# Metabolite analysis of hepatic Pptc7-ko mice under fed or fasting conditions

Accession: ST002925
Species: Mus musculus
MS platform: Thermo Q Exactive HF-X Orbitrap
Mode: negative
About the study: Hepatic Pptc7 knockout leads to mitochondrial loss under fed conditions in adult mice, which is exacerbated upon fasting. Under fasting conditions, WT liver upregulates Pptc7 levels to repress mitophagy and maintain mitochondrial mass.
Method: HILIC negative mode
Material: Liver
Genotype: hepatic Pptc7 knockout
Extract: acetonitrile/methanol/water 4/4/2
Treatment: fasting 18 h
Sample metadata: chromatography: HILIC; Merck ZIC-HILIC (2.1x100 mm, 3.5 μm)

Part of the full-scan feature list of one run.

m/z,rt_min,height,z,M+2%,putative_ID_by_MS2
146.965,11.79,8.2e6,-,-,
428.026,11.80,8.1e6,1,3,
305.068,11.83,7.8e7,2,-,
611.145,11.83,3.9e7,1,10,
649.100,11.83,1.3e7,1,20,
306.066,11.83,5.8e6,2,-,
324.046,11.85,1.8e7,2,-,
154.061,11.86,9.6e6,1,-,C6H9N3O2 [M-H]-
343.024,11.86,9.5e6,2,-,
159.964,11.95,6.4e6,1,-,
352.945,11.96,5.7e7,1,20,
450.922,11.96,3.3e7,1,27,
548.899,11.96,1.2e7,1,37,
156.990,11.98,7.1e8,1,8,
254.968,11.98,3.6e7,1,1,
434.947,11.98,8.4e6,1,21,
142.974,11.98,7.1e6,1,8,
238.993,12.08,1.4e7,1,7,
336.971,12.08,1.1e7,-,-,
418.974,12.09,5.8e6,-,-,
320.997,12.13,1.6e7,1,7,
124.001,12.13,7.2e6,1,-,
403.000,12.14,1.1e7,1,6,
127.000,12.14,6.6e6,-,-,
141.016,12.15,7.3e8,-,-,
143.990,12.15,7.3e6,-,-,
305.023,12.16,4.2e7,1,2,
387.026,12.16,1.9e7,1,3,
469.029,12.16,6.3e6,1,-,
223.019,12.17,6.5e7,1,1,
142.019,12.18,3.3e7,1,-,
140.011,12.86,3.9e7,-,-,
78.958,12.86,1.1e7,-,-,
168.042,14.25,1.5e7,1,-,C4H11NO4P-
242.079,14.26,1.9e7,1,1,C7H17NO6P-
235.953,14.30,1.9e7,-,-,
154.947,15.22,2.1e7,-,-,
313.931,15.40,2.3e7,-,-,
391.908,15.40,1.0e7,-,-,
293.891,15.40,8.1e6,-,-,
371.868,15.74,1.0e7,-,-,
286.912,15.79,6.1e6,-,-,
172.957,16.27,1.6e8,-,-,
208.934,16.27,1.2e7,-,-,
292.891,16.42,4.2e7,-,-,
430.835,16.42,1.3e7,-,-,
370.868,16.48,4.0e7,-,-,
232.978,16.48,2.9e7,-,-,
233.924,16.48,1.7e7,-,-,
311.901,16.48,1.2e7,-,-,
232.924,16.63,1.1e8,-,-,
94.980,16.76,2.8e7,-,-,
173.957,16.82,1.7e7,-,-,
174.954,16.95,1.2e7,-,-,
310.902,17.05,5.6e7,-,-,
234.921,17.05,1.1e7,-,-,
508.812,17.05,8.7e6,1,-,
312.898,17.05,8.0e6,-,-,
372.865,17.05,7.3e6,-,-,
145.097,17.28,1.6e7,1,-,
131.082,17.28,1.1e7,1,-,
292.946,17.63,1.6e7,-,-,
155.001,18.32,1.8e8,-,-,
156.000,18.32,9.5e6,-,-,
156.998,18.49,6.9e6,-,-,
154.947,20.93,1.4e7,-,-,
172.957,22.12,6.5e7,-,-,
154.946,22.12,1.3e7,-,-,
173.957,22.12,6.1e6,1,5,
370.868,22.13,7.4e7,1,17,
232.924,22.14,3.4e8,-,-,
310.902,22.14,2.2e8,-,-,
292.891,22.14,2.0e8,-,-,
233.924,22.14,5.1e7,-,-,
311.901,22.14,4.6e7,-,-,
293.891,22.14,4.0e7,-,-,
234.921,22.14,3.6e7,-,-,
312.898,22.14,3.1e7,-,-,
294.888,22.14,2.7e7,-,-,
430.835,22.14,1.3e7,1,24,
352.858,22.14,8.2e6,1,-,
274.880,22.15,6.1e6,-,-,
572.805,22.17,6.0e6,-,-,
234.928,22.18,6.2e6,-,-,
292.946,22.20,5.7e7,-,-,
255.233,22.20,3.4e7,-,-,
434.861,22.20,1.8e7,1,-,
293.945,22.20,8.9e6,1,7,
112.985,22.22,7.8e6,-,-,
283.264,22.33,2.0e7,1,-,
256.236,22.33,6.2e6,-,-,
82.953,22.38,1.2e7,-,-,
374.894,22.80,7.7e6,1,-,
146.965,22.96,7.0e7,1,1,
314.928,22.96,1.2e7,-,-,
143.990,22.97,8.2e6,-,-,
